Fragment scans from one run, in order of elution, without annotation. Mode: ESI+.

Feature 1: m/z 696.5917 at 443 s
248.1825 17
311.2842 189
312.2885 59
400.2761 283
401.2792 70
402.2832 18
527.3939 17
613.4451 120
614.4502 24
660.4966 64
661.4988 34
662.4951 36
694.6299 17
696.5922 999

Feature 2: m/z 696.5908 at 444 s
193.0649 20
311.2851 245
312.2879 55
400.2758 355
401.2795 86
402.2815 15
527.4043 26
613.4433 150
614.4454 39
660.4929 46
661.4924 18
662.4960 17
693.6226 16
696.5920 999

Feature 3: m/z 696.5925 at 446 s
193.0647 15
206.0991 16
311.2852 144
312.2870 28
400.2776 285
401.2815 77
402.2786 14
613.4459 87
614.4436 24
660.5024 27
661.4993 21
662.4977 13
694.5685 19
696.5909 999

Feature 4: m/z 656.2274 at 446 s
163.0380 18
181.0521 33
223.0465 16
225.0276 13
237.0640 999
238.0658 176
239.0626 105
283.2480 17
299.0530 20
311.0869 55
312.0883 13
654.4266 22
654.6030 28
654.6526 27

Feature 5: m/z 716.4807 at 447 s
107.0566 225
109.0719 118
121.0745 265
123.0904 110
128.0827 135
163.0914 147
163.1259 185
191.1614 117
201.1455 110
219.1573 617
220.1633 112
250.2021 999
251.2064 104
359.2861 236

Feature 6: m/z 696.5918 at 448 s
193.0634 21
206.0983 16
311.2837 124
312.2889 20
400.2772 292
401.2791 70
402.2822 11
613.4418 82
614.4509 23
660.4948 40
661.5028 14
662.4944 16
694.6234 10
696.5916 999

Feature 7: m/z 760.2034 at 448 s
223.0477 560
225.0282 216
281.0381 155
284.9981 234
297.0717 142
299.0504 645
300.0518 207
355.0610 999
356.0620 344
357.0592 217
359.0201 188
371.0935 319
372.0942 134
429.0826 199

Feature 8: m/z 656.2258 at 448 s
163.0405 20
181.0523 16
223.0466 21
237.0639 999
238.0642 211
239.0612 104
283.2506 32
311.0881 61
311.2844 21
312.0896 17
654.4224 47
654.5522 22
654.5831 18
654.6489 30

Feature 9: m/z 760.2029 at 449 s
223.0474 579
224.0477 137
225.0272 246
281.0387 201
284.9978 230
297.0708 144
299.0505 670
300.0511 182
355.0618 999
356.0623 365
357.0588 214
359.0218 195
371.0931 335
429.0825 195

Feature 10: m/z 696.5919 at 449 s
193.0633 17
206.0978 11
248.1826 22
311.2853 91
312.2876 14
334.2267 7
400.2758 275
401.2780 78
416.2748 7
660.4928 21
661.4991 12
662.4952 14
694.5846 7
696.5918 999

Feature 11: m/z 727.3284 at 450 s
565.2010 115
607.2448 439
608.2539 158
609.2440 170
625.2159 80
635.2399 178
667.2687 999
668.2706 521
669.2673 458
670.2651 164
685.4389 154
724.6013 210
725.6071 101
727.3290 213

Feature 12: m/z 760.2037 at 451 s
223.0477 593
224.0481 119
225.0281 231
281.0387 193
284.9987 225
297.0713 122
299.0507 706
300.0514 217
355.0619 999
356.0622 368
357.0589 195
359.0203 189
371.0938 320
429.0838 183

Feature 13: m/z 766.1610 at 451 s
223.0466 120
224.0500 53
225.0283 75
225.0432 69
284.9974 53
299.0515 101
300.0524 81
301.0494 101
302.0539 56
355.0632 111
356.0625 142
357.0592 205
358.0610 105
766.1604 999

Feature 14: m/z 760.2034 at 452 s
223.0474 568
225.0277 245
281.0390 180
284.9974 259
297.0705 114
299.0505 696
300.0518 177
355.0612 999
356.0624 363
357.0596 223
359.0206 179
371.0938 324
372.0940 106
429.0830 169

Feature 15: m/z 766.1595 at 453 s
223.0473 117
224.0468 71
225.0446 72
299.0507 144
300.0515 86
301.0507 111
302.0510 63
355.0607 128
356.0636 132
357.0599 142
358.0589 95
373.0948 53
431.0800 45
766.1583 999

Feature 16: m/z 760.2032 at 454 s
223.0476 580
224.0485 115
225.0274 237
281.0386 171
284.9980 262
297.0707 110
299.0509 664
300.0511 170
355.0616 999
356.0632 348
357.0598 214
359.0210 199
371.0928 309
429.0824 157

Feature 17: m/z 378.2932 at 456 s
107.0572 90
121.0745 79
135.0912 80
138.1045 243
166.1011 810
167.1053 109
177.1463 83
179.0510 79
184.1134 999
185.1178 189
195.1520 100
319.1775 72
376.2918 82
378.2987 155

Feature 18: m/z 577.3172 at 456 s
123.0166 55
181.0632 46
219.1189 48
448.2166 45
507.2685 117
534.2537 45
535.2669 550
536.2690 218
574.4887 42
574.5335 54
575.3038 73
575.4120 67
575.4635 94
577.3166 999

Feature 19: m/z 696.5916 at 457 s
193.0649 21
206.0985 18
248.1837 11
311.2840 44
312.2871 11
334.2270 7
400.2762 341
401.2791 81
402.2835 12
696.5911 999

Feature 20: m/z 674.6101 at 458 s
142.0982 81
156.1136 68
170.1328 82
195.1558 67
226.2007 999
227.2033 147
238.2051 35
504.5094 123
505.5131 73
597.5040 66
671.5882 124
672.5907 85
672.6459 48
674.6155 43

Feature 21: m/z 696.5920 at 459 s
193.0644 23
206.0965 15
248.1839 15
311.2828 43
312.2877 9
380.3837 5
400.2762 328
401.2808 87
402.2838 13
696.5912 999

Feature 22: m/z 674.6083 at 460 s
125.0716 33
142.0995 68
156.1167 80
170.1333 96
177.1447 67
195.1547 59
226.2010 999
227.2041 161
475.4112 45
504.5109 299
505.5142 86
597.4983 38
671.5891 118
672.5958 73

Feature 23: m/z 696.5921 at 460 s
193.0649 19
206.0969 12
248.1849 9
311.2830 31
312.2875 7
334.2256 5
380.3845 5
400.2765 294
401.2800 74
402.2817 14
696.5913 999

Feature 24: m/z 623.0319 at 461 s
289.9324 79
331.9451 112
393.9640 180
413.9709 109
415.9673 121
455.9818 189
475.9880 178
477.9869 312
540.0047 832
541.0053 107
558.0166 271
584.4860 101
620.4609 144
623.0318 999

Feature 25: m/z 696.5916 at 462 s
193.0651 18
206.0961 15
248.1851 12
311.2840 30
312.2883 6
400.2763 301
401.2784 73
402.2816 9
696.5915 999

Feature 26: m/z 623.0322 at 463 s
331.9433 100
351.9495 89
393.9640 179
413.9717 147
415.9674 116
455.9815 138
475.9902 197
477.9853 348
540.0043 923
541.0081 86
558.0151 272
584.4844 84
620.4614 103
623.0311 999

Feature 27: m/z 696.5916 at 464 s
193.0652 19
206.0987 14
248.1850 14
311.2846 28
312.2887 6
334.2263 7
400.2758 335
401.2804 89
402.2797 9
696.5919 999

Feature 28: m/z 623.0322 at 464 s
331.9448 84
393.9652 152
413.9716 108
415.9662 98
455.9843 154
475.9891 154
477.9851 325
540.0034 817
541.0062 94
558.0159 264
584.4860 112
620.4626 141
621.4643 81
623.0315 999

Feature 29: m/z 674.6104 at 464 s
111.0890 43
142.0988 70
156.1157 65
170.1326 106
177.1430 58
181.0618 38
195.1560 103
226.2007 999
227.2028 123
504.5139 192
505.5168 86
671.5732 60
672.5840 64
672.6615 37

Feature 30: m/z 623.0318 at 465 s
331.9441 139
351.9504 84
393.9641 228
413.9713 127
415.9659 114
455.9825 213
475.9889 196
477.9861 367
540.0034 999
541.0067 114
558.0151 304
584.4837 125
620.4619 130
623.0317 970

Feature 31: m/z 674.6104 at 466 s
111.0888 31
142.0983 63
156.1157 69
170.1333 45
177.1463 42
195.1545 52
226.2008 999
227.2027 174
504.5103 235
505.5151 99
671.5708 61
671.6107 44
672.5089 30
672.5957 52

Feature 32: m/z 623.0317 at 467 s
331.9438 111
351.9510 109
393.9643 209
413.9703 150
415.9664 164
455.9812 204
475.9914 252
477.9854 424
540.0051 999
541.0095 106
558.0141 295
584.4863 149
620.4608 160
623.0320 996

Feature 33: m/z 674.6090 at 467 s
97.0714 36
111.0896 36
123.0158 33
142.0990 64
156.1145 94
170.1341 103
177.1438 40
195.1533 64
226.2003 999
227.2035 184
504.5085 186
505.5144 104
671.5877 77
672.5900 49

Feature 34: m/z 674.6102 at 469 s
111.0887 30
121.0754 27
142.0984 70
156.1160 66
170.1337 53
177.1451 64
195.1551 59
226.2008 999
227.2029 167
504.5089 211
505.5147 63
569.4727 24
671.5933 55
672.5876 36

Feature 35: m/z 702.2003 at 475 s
237.0643 678
238.0651 187
239.0806 178
299.0508 154
355.0610 385
359.0211 481
360.0195 172
401.2810 187
402.2860 220
429.0838 450
430.0847 241
698.5995 999
699.6020 532
700.6075 170

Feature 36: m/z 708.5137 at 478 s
338.3348 198
439.1991 233
495.2631 951
496.2689 334
498.2941 362
551.3304 999
552.3285 308
607.3892 947
608.3967 535
663.4534 865
664.4609 552
665.4546 114
705.5833 167
705.6448 138

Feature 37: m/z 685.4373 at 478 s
685.4370 999

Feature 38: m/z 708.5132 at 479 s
338.3343 109
439.2026 203
495.2639 759
496.2655 270
498.2962 320
499.3051 110
500.2865 107
551.3281 999
552.3278 490
607.3916 893
608.3940 478
663.4550 684
664.4587 443
705.6414 100

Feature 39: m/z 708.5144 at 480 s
338.3320 91
439.1979 147
495.2617 923
496.2660 265
498.2945 320
500.2899 114
551.3274 999
552.3306 432
607.3916 951
608.3939 472
663.4550 625
664.4579 390
665.4612 91
705.5766 91

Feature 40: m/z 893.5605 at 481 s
539.2400 999
540.2443 400
541.2462 65
542.2411 29
583.2371 22
610.2723 41
611.2751 36
614.2551 28
615.2557 174
616.2556 82
617.2531 19
889.5742 36
890.5787 42
893.5597 210

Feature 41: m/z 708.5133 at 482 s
226.1283 93
338.3309 126
439.1984 220
495.2632 834
496.2708 230
498.2972 281
499.3011 107
551.3273 999
552.3287 354
607.3914 920
608.3945 428
663.4550 659
664.4586 345
665.4564 92

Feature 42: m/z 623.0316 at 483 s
299.1850 55
331.9428 96
351.9539 68
393.9666 220
413.9763 106
415.9688 55
455.9859 114
475.9900 189
477.9859 337
540.0048 965
541.0087 74
558.0156 281
620.6282 50
623.0324 999

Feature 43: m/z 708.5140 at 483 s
226.1275 94
338.3323 182
439.2005 180
495.2635 859
496.2686 311
498.2957 314
500.2982 94
551.3276 999
552.3311 375
607.3913 886
608.3956 381
609.3978 105
663.4536 684
664.4575 343

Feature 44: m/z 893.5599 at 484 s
538.2295 42
539.2394 999
540.2441 422
541.2393 65
583.2316 31
584.2319 31
610.2748 43
611.2809 50
614.2462 30
615.2545 231
616.2624 108
889.5745 43
890.5836 26
893.5616 262

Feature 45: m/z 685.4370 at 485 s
685.4369 999

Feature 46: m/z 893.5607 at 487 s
539.2399 999
540.2422 328
541.2487 67
583.2341 37
610.2744 35
611.2800 27
612.2773 18
614.2479 27
615.2592 216
616.2639 82
617.2624 22
889.5797 34
890.5811 27
893.5604 248

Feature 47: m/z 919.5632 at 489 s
506.2634 104
518.2278 96
535.2699 93
536.2396 119
563.2649 207
578.2912 403
579.2900 127
591.2612 146
604.2648 105
622.2780 282
901.5578 236
902.5576 180
903.5568 112
919.5630 999

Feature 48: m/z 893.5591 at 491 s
538.2321 23
539.2396 999
540.2423 375
541.2446 85
583.2317 28
610.2739 27
611.2779 26
614.2517 30
615.2566 251
616.2610 78
617.2595 24
889.5841 27
890.5752 20
893.5558 279

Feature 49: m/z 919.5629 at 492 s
491.2408 97
506.2646 122
535.2370 101
536.2397 102
563.2646 177
578.2874 351
579.2929 142
591.2584 178
604.2662 125
622.2775 288
623.2837 98
901.5522 225
902.5555 226
919.5625 999

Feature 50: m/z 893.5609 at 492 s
538.2314 24
539.2404 999
540.2433 410
541.2456 70
583.2443 21
584.2308 27
610.2708 31
611.2758 32
612.2766 21
614.2488 52
615.2559 223
616.2606 89
617.2645 20
893.5575 284

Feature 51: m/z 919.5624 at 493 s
477.2614 110
506.2651 133
518.2308 117
563.2657 201
578.2875 419
579.2906 153
591.2589 252
592.2643 129
604.2668 125
622.2792 312
623.2830 115
901.5514 228
902.5543 191
919.5626 999

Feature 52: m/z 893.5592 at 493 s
538.2341 20
539.2407 999
540.2441 395
541.2437 65
583.2334 34
610.2780 17
611.2748 29
614.2484 26
615.2578 172
616.2632 73
617.2629 20
889.5710 17
890.5819 17
893.5587 266

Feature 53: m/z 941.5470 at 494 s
537.2271 137
557.2148 194
558.2200 193
585.2455 144
586.2544 113
627.2560 177
643.2524 406
644.2584 381
645.2596 331
699.2858 194
882.5305 130
923.5383 448
924.5362 349
941.5437 999

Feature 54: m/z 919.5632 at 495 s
477.2620 140
506.2658 136
536.2393 107
563.2649 227
578.2886 408
579.2916 160
591.2593 348
592.2620 155
604.2679 140
622.2798 307
623.2814 150
901.5511 238
902.5562 205
919.5624 999

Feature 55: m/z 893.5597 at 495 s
538.2326 27
539.2401 999
540.2421 466
541.2448 83
583.2327 32
610.2775 20
611.2735 38
614.2531 37
615.2575 179
616.2593 94
617.2697 22
889.5845 17
890.5804 20
893.5602 360

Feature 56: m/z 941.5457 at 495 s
550.2394 131
557.2141 162
558.2254 458
585.2487 180
626.2453 162
643.2524 323
644.2626 423
645.2650 280
673.2645 162
699.2780 244
923.5322 512
924.5381 330
925.5422 143
941.5455 999

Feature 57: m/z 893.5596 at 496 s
538.2383 21
539.2401 999
540.2441 328
541.2453 60
555.2308 11
571.2664 13
583.2339 31
610.2723 15
611.2765 34
614.2469 20
615.2592 200
616.2616 88
617.2589 17
893.5606 233

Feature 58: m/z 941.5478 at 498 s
499.2080 248
537.2234 176
557.2162 205
558.2229 329
585.2510 253
643.2541 283
644.2585 436
645.2638 164
699.2804 648
700.2845 284
882.5261 158
923.5318 431
924.5381 233
941.5435 999

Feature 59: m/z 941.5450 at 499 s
537.2263 201
557.2124 259
558.2247 413
571.2254 214
585.2517 246
613.2435 248
627.2576 224
643.2594 271
644.2581 472
699.2814 898
700.2827 315
923.5333 576
924.5367 504
941.5445 999

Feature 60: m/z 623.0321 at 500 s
289.9334 68
351.9530 77
393.9625 173
413.9724 118
415.9714 122
455.9809 110
457.9800 77
475.9906 162
477.9842 351
540.0061 785
541.0089 115
558.0162 245
620.6240 119
623.0314 999

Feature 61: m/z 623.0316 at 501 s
351.9535 62
393.9669 169
413.9711 100
415.9624 133
455.9827 159
457.9730 73
475.9893 171
477.9851 397
540.0042 999
541.0058 116
558.0151 261
620.5165 81
620.6342 141
623.0303 978

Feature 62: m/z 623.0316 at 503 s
331.9458 156
351.9556 111
393.9669 161
411.9789 55
413.9705 135
415.9666 155
455.9830 175
475.9904 281
477.9845 399
540.0037 999
541.0089 85
558.0143 318
620.6351 108
623.0308 850

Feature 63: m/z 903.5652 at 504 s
459.2169 73
520.2472 128
575.2679 89
591.2583 127
592.2668 66
606.2921 67
649.3007 96
825.5356 125
826.5349 70
885.5566 651
886.5554 339
887.5604 128
901.5551 137
903.5696 999

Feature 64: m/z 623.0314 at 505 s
289.9340 77
351.9489 94
393.9610 153
413.9703 101
415.9677 125
455.9812 132
457.9763 77
475.9870 194
477.9839 313
540.0050 885
541.0077 95
558.0148 368
620.6236 147
623.0306 999

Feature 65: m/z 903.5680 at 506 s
520.2451 122
575.2725 76
591.2589 271
592.2654 103
606.2849 148
649.2955 107
650.3093 68
661.2951 113
825.5362 83
885.5598 427
886.5625 287
887.5585 133
901.5594 249
903.5688 999

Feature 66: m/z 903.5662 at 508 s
520.2454 122
531.2352 111
575.2686 91
591.2598 375
592.2715 101
606.2845 151
649.2972 109
661.3033 119
883.5405 75
885.5588 457
886.5587 328
887.5616 114
901.5478 385
903.5662 999

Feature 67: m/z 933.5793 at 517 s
518.2313 211
545.2550 133
563.2620 124
577.2811 273
604.2655 106
605.2737 452
606.2783 283
636.2925 516
637.2919 255
638.3020 106
691.3198 163
901.5464 212
902.5455 116
933.5768 999

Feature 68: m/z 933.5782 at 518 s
518.2275 181
545.2582 167
577.2770 252
604.2719 118
605.2723 469
606.2781 200
636.2940 618
637.2992 205
665.2944 121
692.3237 132
901.5439 171
902.5504 123
916.5732 126
933.5786 999

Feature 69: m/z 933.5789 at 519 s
518.2289 340
545.2523 168
577.2770 331
578.2817 117
604.2680 127
605.2753 635
606.2790 329
636.2960 735
637.2966 293
691.3187 290
692.3124 112
901.5485 231
902.5522 205
933.5794 999

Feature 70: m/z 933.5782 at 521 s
518.2278 205
545.2582 192
577.2780 200
578.2838 125
605.2756 573
606.2805 306
636.2898 430
637.2938 236
659.2918 144
691.3123 224
857.5566 107
901.5483 101
902.5519 112
933.5791 999

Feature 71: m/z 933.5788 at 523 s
518.2234 150
545.2552 354
546.2509 141
577.2826 262
605.2785 930
606.2813 417
621.2676 169
636.2977 485
637.2934 191
659.2856 235
660.3000 136
691.3141 503
901.5621 151
933.5780 999

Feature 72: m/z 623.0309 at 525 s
291.9264 59
331.9440 67
351.9539 93
393.9640 155
413.9680 84
415.9680 96
455.9813 170
475.9883 135
477.9848 252
540.0044 833
541.0012 104
558.0136 238
620.6282 116
623.0322 999

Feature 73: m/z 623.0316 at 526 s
289.9311 74
331.9469 102
351.9518 68
393.9633 243
413.9715 147
415.9706 128
455.9817 139
475.9893 136
477.9866 346
540.0024 903
541.0064 131
558.0172 285
620.6277 136
623.0312 999

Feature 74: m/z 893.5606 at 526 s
533.2120 30
538.2282 26
539.2397 999
540.2431 405
541.2440 96
593.2387 29
594.2560 24
611.2454 37
612.2579 38
614.2554 30
615.2572 360
616.2571 126
617.2701 44
893.5608 499

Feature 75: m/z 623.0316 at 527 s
331.9443 131
351.9513 94
393.9623 188
413.9695 146
415.9684 101
455.9819 196
457.9804 83
475.9887 170
477.9873 428
540.0056 854
541.0067 98
558.0148 259
620.6326 108
623.0341 999

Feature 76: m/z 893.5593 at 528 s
539.2392 999
540.2448 270
541.2422 67
570.2551 17
583.2286 41
584.2295 19
594.2445 27
611.2470 26
612.2549 19
614.2477 18
615.2586 323
616.2639 151
617.2694 46
893.5592 429

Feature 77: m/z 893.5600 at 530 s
538.2417 38
539.2405 999
540.2425 391
541.2444 55
570.2642 19
583.2411 46
584.2317 30
612.2598 21
614.2427 30
615.2573 308
616.2622 115
617.2653 24
893.5566 430

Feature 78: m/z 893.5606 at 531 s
539.2397 999
540.2408 361
541.2377 88
583.2178 24
593.2356 28
611.2502 21
612.2596 18
614.2513 43
615.2571 358
616.2574 132
617.2690 30
890.5895 18
893.5566 531

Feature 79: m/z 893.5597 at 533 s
123.0145 20
539.2401 999
540.2454 492
541.2432 56
555.2343 27
583.2305 43
584.2374 28
611.2516 31
614.2490 42
615.2589 381
616.2634 144
617.2592 21
890.5558 27
893.5577 549

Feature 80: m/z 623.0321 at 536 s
269.9251 60
331.9413 68
351.9483 80
393.9639 170
413.9717 90
415.9698 107
455.9821 106
475.9909 200
477.9848 323
540.0035 772
541.0070 88
558.0148 188
620.6365 102
623.0315 999

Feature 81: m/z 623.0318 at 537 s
331.9445 249
351.9513 96
393.9621 212
413.9701 136
415.9672 121
455.9821 182
457.9785 101
475.9907 250
477.9852 398
540.0037 915
541.0024 104
558.0172 342
620.6225 96
623.0312 999

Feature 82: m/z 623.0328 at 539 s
123.0172 80
331.9463 135
351.9495 104
393.9660 256
413.9716 123
415.9691 164
455.9810 151
475.9911 248
477.9849 395
540.0046 999
541.0037 135
558.0161 442
620.6367 114
623.0323 910

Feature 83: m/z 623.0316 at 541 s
331.9440 127
351.9530 72
393.9654 172
413.9709 104
415.9654 116
455.9817 175
457.9806 70
475.9895 184
477.9854 351
540.0031 876
541.0062 79
558.0127 325
620.6237 101
623.0317 999

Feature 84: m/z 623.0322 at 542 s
331.9460 81
351.9488 60
393.9626 195
413.9711 99
415.9686 128
455.9826 107
475.9888 85
477.9836 260
478.9859 44
540.0048 756
541.0038 61
558.0150 184
620.6274 61
623.0297 999

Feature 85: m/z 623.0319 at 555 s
287.9348 38
289.9306 46
331.9456 73
351.9520 67
393.9636 152
413.9730 100
415.9686 98
455.9834 130
475.9887 166
477.9861 324
540.0043 768
541.0060 91
558.0161 214
623.0320 999

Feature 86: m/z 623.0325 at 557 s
289.9322 60
331.9449 110
351.9512 76
393.9642 170
413.9695 129
415.9658 104
455.9833 169
457.9806 55
475.9912 166
477.9854 302
540.0043 817
541.0065 86
558.0155 250
623.0320 999

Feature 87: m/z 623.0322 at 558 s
289.9316 63
331.9456 66
351.9515 73
393.9646 173
413.9700 103
415.9664 93
455.9854 147
457.9775 51
475.9900 149
477.9857 290
540.0040 750
541.0074 99
558.0157 223
623.0319 999

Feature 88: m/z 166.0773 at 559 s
83.0287 127
107.0324 54
109.0471 43
123.0633 91
124.0608 999
125.0544 101
148.0640 33

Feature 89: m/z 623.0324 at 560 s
289.9314 56
331.9445 105
351.9535 69
393.9639 156
413.9720 116
415.9666 115
455.9818 160
457.9767 55
475.9910 182
477.9849 349
540.0037 884
541.0076 120
558.0157 251
623.0317 999

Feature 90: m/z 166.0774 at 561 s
83.0277 132
106.0371 48
107.0333 172
108.0188 33
121.0488 57
123.0635 60
124.0612 999
125.0556 142
136.0621 35
148.0615 50

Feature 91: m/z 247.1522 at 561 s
83.0278 45
107.0326 134
124.0607 999
125.0632 52
135.0672 36
136.0374 108
148.0639 178
149.0645 40
165.0956 92

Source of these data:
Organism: Moorena bouillonii
Acquired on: impact HD
Sample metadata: setting: Guam; extract: dichloromethane-methanol (2:1); shrimp association: shrimp; material: cyanobacterial biomass; latitude and longitude as deposited: 13.44 N, 144.64 E
Project: Moorena bouillonii extracts
Keywords: Cyanobacterium, Moorena bouillonii
